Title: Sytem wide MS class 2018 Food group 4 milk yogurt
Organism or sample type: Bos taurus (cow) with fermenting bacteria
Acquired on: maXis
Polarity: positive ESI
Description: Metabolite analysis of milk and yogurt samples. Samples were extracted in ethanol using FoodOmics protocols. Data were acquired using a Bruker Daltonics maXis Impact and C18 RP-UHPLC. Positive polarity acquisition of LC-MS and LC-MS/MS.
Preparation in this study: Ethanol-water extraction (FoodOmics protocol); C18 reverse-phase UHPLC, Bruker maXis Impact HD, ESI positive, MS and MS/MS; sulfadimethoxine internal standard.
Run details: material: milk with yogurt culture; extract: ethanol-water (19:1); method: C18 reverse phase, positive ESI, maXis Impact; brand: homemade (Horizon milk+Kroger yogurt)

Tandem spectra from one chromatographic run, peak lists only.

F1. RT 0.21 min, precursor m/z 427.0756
158.9981 188
161.0115 83
170.9964 110
177.0093 125
189.0078 211
203.0215 88
219.0197 198
237.0293 116
261.0301 393
279.0382 999

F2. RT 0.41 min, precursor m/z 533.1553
182.0340 152
191.0376 473
200.0456 423
263.0594 212
272.0640 241
279.0386 178
281.0726 202
321.0493 140
353.0917 414
362.0977 999

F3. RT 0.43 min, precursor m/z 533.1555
191.0392 226
200.0444 281
263.0609 140
272.0650 280
279.0396 135
281.0707 218
321.0522 102
353.0931 324
362.0968 999
363.0988 117

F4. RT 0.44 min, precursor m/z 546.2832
129.1024 100
365.1054 999
366.1093 100
546.2883 44

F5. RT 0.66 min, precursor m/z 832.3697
183.1503 160
211.1435 67
268.1640 62
332.1080 48
355.2010 57
466.2312 55
484.2434 122
598.2830 74
622.2285 54
832.3676 999

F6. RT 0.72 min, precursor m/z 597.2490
148.1111 584
149.1149 111
175.1238 999
176.1256 260
219.1131 151
237.1236 624
238.1264 104
255.1337 273
279.0378 50
365.1106 107

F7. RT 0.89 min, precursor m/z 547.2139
146.0595 119
188.0704 999
189.0738 97
205.0974 206
206.0998 45
365.1054 603
366.1098 62

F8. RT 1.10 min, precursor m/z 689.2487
347.1321 999
348.1334 137
365.1063 197
686.2963 75

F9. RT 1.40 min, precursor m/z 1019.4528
365.1052 225
385.1720 111
447.2106 999
448.2103 249
548.2565 181
555.2438 202
573.2577 176
833.3843 224
834.3859 106
1019.4532 947

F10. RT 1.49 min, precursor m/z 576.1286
192.0336 245
210.0437 407
218.0134 299
236.0230 499
254.0345 999
272.0440 291
327.1018 364
345.1136 237
397.0699 325
415.0815 836

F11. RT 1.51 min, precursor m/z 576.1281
192.0331 260
210.0433 385
218.0127 230
236.0232 569
254.0331 999
272.0454 235
327.1002 225
345.1144 224
397.0723 275
415.0821 612

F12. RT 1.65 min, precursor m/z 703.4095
201.1221 44
241.1312 83
365.1033 128
385.2165 41
458.2696 73
543.3596 39
571.3539 45
686.3746 106
687.3815 73
703.4093 999
